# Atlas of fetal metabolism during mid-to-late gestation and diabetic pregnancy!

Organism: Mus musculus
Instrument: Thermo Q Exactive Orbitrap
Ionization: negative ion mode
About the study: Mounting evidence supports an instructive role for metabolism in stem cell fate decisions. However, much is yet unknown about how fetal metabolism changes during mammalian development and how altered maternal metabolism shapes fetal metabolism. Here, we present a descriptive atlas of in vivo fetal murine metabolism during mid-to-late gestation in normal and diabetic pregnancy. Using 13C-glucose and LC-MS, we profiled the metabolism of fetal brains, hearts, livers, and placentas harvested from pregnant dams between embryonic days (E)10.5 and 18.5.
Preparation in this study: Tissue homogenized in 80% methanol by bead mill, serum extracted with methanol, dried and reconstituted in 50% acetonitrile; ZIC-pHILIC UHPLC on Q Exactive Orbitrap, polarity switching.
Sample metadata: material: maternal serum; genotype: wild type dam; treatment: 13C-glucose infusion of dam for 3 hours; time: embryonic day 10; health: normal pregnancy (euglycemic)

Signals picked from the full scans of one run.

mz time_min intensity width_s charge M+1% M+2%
738.7540 16.35 2.5e5 27 - - -
82.9730 16.35 2.2e5 10 - - -
134.9839 16.35 1.3e5 50 - - -
877.7038 16.35 1.2e5 24 - - -
897.7021 16.35 1.2e5 24 - - -
732.0896 16.35 1.2e5 27 - - -
860.0430 16.35 1.1e5 14 - - -
789.4005 16.35 1.0e5 20 - - -
950.6847 16.35 7.4e4 14 - - -
244.9634 16.35 7.1e4 486 - - -
96.9759 16.35 6.6e4 393 - - -
780.7574 16.35 6.2e4 14 - - -
179.0546 16.35 5.3e4 119 - - -
122.9820 16.40 4.4e5 23 - - -
188.9273 16.40 3.5e5 26 - - -
683.4363 16.40 1.7e5 24 - - -
791.7359 16.40 1.6e5 24 - - -
844.7211 16.40 1.3e5 27 - - -
754.0783 16.40 1.2e5 24 - - -
873.3737 16.40 1.2e5 14 - - -
122.9559 16.40 1.1e5 33 - - -
760.7494 16.40 1.1e5 27 - - -
686.2743 16.40 6.8e4 24 - - -
100.9733 16.46 4.8e5 32 - - -
771.7397 16.46 2.8e5 27 - - -
200.9559 16.46 2.4e5 36 - - -
122.9782 16.46 1.9e5 13 - - -
188.9027 16.46 1.9e5 23 - - -
802.7382 16.46 1.6e5 30 - - -
122.9588 16.46 1.6e5 26 - - -
140.9593 16.46 1.5e5 26 - - -
228.8838 16.46 1.5e5 23 - - -
332.8996 16.46 1.5e5 23 - - -
141.0208 16.46 1.4e5 26 - - -
613.2954 16.46 1.3e5 17 - - -
100.9702 16.46 1.3e5 33 - - -
122.9838 16.46 1.2e5 14 - - -
696.7741 16.46 1.1e5 27 - - -
416.8978 16.46 1.0e5 13 - - -
749.7581 16.46 9.9e4 20 - - -
228.9212 16.51 4.3e5 23 - - -
188.9309 16.51 3.9e5 13 - - -
294.8492 16.51 3.2e5 23 - - -
590.8124 16.51 3.0e5 19 - - -
166.9315 16.51 2.8e5 30 - - -
908.7035 16.51 2.8e5 16 - - -
632.7891 16.51 2.7e5 30 - - -
228.9562 16.51 2.6e5 26 - - -
462.8666 16.51 2.6e5 19 - - -
334.8302 16.51 2.4e5 16 - - -
162.9367 16.51 2.3e5 23 - - -
526.8250 16.51 2.3e5 16 - - -
654.7849 16.51 2.2e5 30 - - -
400.7796 16.51 2.2e5 19 - - -
190.9535 16.51 2.1e5 23 - - -
81.9895 16.51 2.0e5 32 - - -
256.9257 16.51 2.0e5 23 - - -
266.9282 16.51 1.9e5 30 - - -
140.9578 16.51 1.8e5 30 - - -
184.9400 16.51 1.8e5 26 - - -
310.9345 16.51 1.7e5 29 - - -
601.8027 16.51 1.6e5 30 - - -
150.9609 16.51 1.5e5 26 - - -
185.0340 16.51 1.4e5 19 - - -
362.8898 16.51 1.3e5 19 - - -
166.9770 16.51 1.3e5 17 - - -
84.9891 16.51 1.3e5 26 - - -
168.9715 16.51 1.1e5 26 - - -
560.3140 16.51 1.1e5 17 - - -
163.9926 16.51 1.1e5 26 - - -
184.9928 16.51 1.1e5 33 - - -
205.0055 16.51 1.0e5 19 - - -
144.9544 16.51 9.7e4 30 - - -
91.6373 16.51 7.7e4 16 - - -
312.8544 16.51 7.5e4 16 - - -
666.2779 16.51 7.3e4 27 - - -
537.8297 16.51 6.5e4 20 - - -
295.4041 16.57 4.4e5 19 - - -
453.8480 16.57 4.1e5 19 - - -
183.9825 16.57 3.6e5 23 - - -
652.7867 16.57 3.3e5 16 - - -
147.9612 16.57 3.3e5 33 - - -
359.8901 16.57 3.0e5 19 - - -
389.8758 16.57 2.6e5 16 - - -
303.9081 16.57 2.5e5 16 - - -
250.9387 16.57 2.3e5 23 - - -
123.9999 16.57 2.2e5 36 - - -
399.8817 16.57 2.2e5 16 - - -
449.8588 16.57 2.2e5 16 - - -
758.7497 16.57 1.7e5 13 - - -
383.8876 16.57 1.5e5 23 - - -
202.9512 16.57 1.4e5 16 - - -
372.8916 16.57 1.4e5 23 - - -
401.0803 16.57 1.3e5 16 - - -
99.0411 16.57 1.2e5 33 - - -
315.4005 16.57 1.2e5 10 - - -
91.2427 16.57 1.1e5 16 - - -
73.7257 16.57 1.0e5 16 - - -
100.9792 16.57 9.5e4 30 - - -
100.2170 16.57 8.7e4 13 - - -
165.0130 16.57 8.7e4 23 - - -
180.9248 16.57 8.3e4 13 - - -
205.9646 16.57 8.0e4 16 - - -
83.7239 16.57 7.2e4 16 - - -
188.8672 16.62 4.6e5 16 - - -
188.9468 16.62 4.2e5 26 - - -
293.9187 16.62 4.1e5 23 - - -
228.8366 16.62 4.0e5 19 - - -
100.9564 16.62 3.9e5 32 - - -
946.6599 16.62 3.7e5 13 - - -
620.7811 16.62 3.1e5 9 - - -
122.9488 16.62 3.0e5 26 - - -
673.7629 16.62 2.9e5 9 - - -
461.8355 16.62 2.9e5 13 - - -
166.9797 16.62 2.7e5 23 - - -
270.9415 16.62 2.7e5 26 - - -
204.9692 16.62 2.5e5 26 - - -
640.7758 16.62 2.3e5 16 - - -
162.9807 16.62 2.2e5 16 - - -
376.3690 16.62 2.1e5 13 - - -
166.9343 16.62 2.1e5 49 - - -
167.0133 16.62 2.0e5 30 - - -
164.9766 16.62 1.9e5 30 - - -
206.9821 16.62 1.9e5 23 - - -
166.8972 16.62 1.8e5 23 - - -
397.8616 16.62 1.8e5 13 - - -
726.7453 16.62 1.7e5 13 - - -
140.9954 16.62 1.7e5 23 - - -
180.9595 16.62 1.7e5 13 - - -
270.9778 16.62 1.7e5 19 - - -
296.9179 16.62 1.7e5 16 - - -
131.9663 16.62 1.5e5 33 - - -
376.9049 16.62 1.4e5 19 - - -
183.0236 16.62 1.4e5 29 - - -
100.9908 16.62 1.4e5 29 - - -
662.7719 16.62 1.3e5 13 - - -
206.8676 16.62 1.3e5 16 - - -
185.0326 16.62 1.2e5 26 - - -
746.7431 16.62 1.2e5 16 - - -
168.0804 16.62 9.0e4 492 - - -
306.9204 16.62 7.6e4 23 - - -
109.9843 16.62 7.5e4 19 - - -
129.0905 16.62 6.8e4 495 - - -
145.0202 16.62 6.7e4 23 - - -
302.8894 16.67 4.8e5 16 - - -
100.9944 16.67 4.5e5 32 - - -
856.6699 16.67 4.0e5 13 - - -
101.0109 16.67 3.8e5 33 - - -
122.9697 16.67 3.3e5 29 - - -
100.9880 16.67 2.9e5 29 - - -
409.3548 16.67 2.9e5 13 - - -
524.8027 16.67 2.4e5 13 - - -
606.7863 16.67 2.3e5 13 - - -
668.7599 16.67 1.9e5 13 - - -
122.9853 16.67 1.8e5 23 - - -
122.9752 16.67 1.7e5 19 - - -
188.9556 16.67 1.6e5 23 - - -
188.9749 16.67 1.6e5 19 - - -
140.9934 16.67 1.4e5 26 - - -
100.9984 16.67 1.3e5 23 - - -
228.9797 16.67 1.2e5 23 - - -
100.9757 16.67 1.0e5 30 - - -
99.0047 16.67 9.3e4 26 - - -
143.9899 16.67 7.0e4 26 - - -
456.8568 16.73 4.8e5 16 - - -
359.8691 16.73 3.6e5 16 - - -
474.8043 16.73 2.8e5 13 - - -
204.9008 16.73 2.4e5 16 - - -
622.7596 16.73 2.2e5 13 - - -
244.9464 16.73 1.9e5 19 - - -
309.8925 16.73 1.4e5 13 - - -
203.9279 16.73 1.4e5 29 - - -
146.9781 16.73 1.2e5 30 - - -
246.9286 16.73 9.9e4 46 - - -
472.8314 16.78 4.6e5 16 - - -
556.7492 16.78 3.5e5 10 - - -
309.8713 16.78 3.2e5 16 - - -
269.9000 16.78 2.3e5 16 - - -
412.8299 16.78 1.8e5 13 - - -
182.9031 16.78 1.7e5 33 - - -
143.0310 16.78 1.3e5 39 - - -
180.9307 16.78 1.2e5 26 - - -
224.9205 16.78 7.5e4 36 - - -
366.8674 16.84 4.4e5 26 - - -
440.8008 16.84 4.3e5 13 - - -
204.9434 16.84 3.8e5 23 - - -
610.7174 16.84 3.3e5 13 - - -
676.6893 16.84 3.3e5 13 - - -
428.8037 16.84 3.1e5 23 - - -
204.9021 16.84 3.0e5 19 - - -
510.7875 16.84 3.0e5 16 - - -
490.7784 16.84 2.8e5 13 - - -
158.9486 16.84 2.7e5 36 - - -
572.7236 16.84 2.7e5 16 - - -
692.6640 16.84 2.6e5 13 - - -
654.7080 16.84 2.6e5 13 - - -
181.9459 16.84 2.5e5 23 - - -
534.7675 16.84 2.2e5 13 - - -
138.8958 16.84 2.2e5 29 - - -
138.9339 16.84 2.0e5 16 - - -
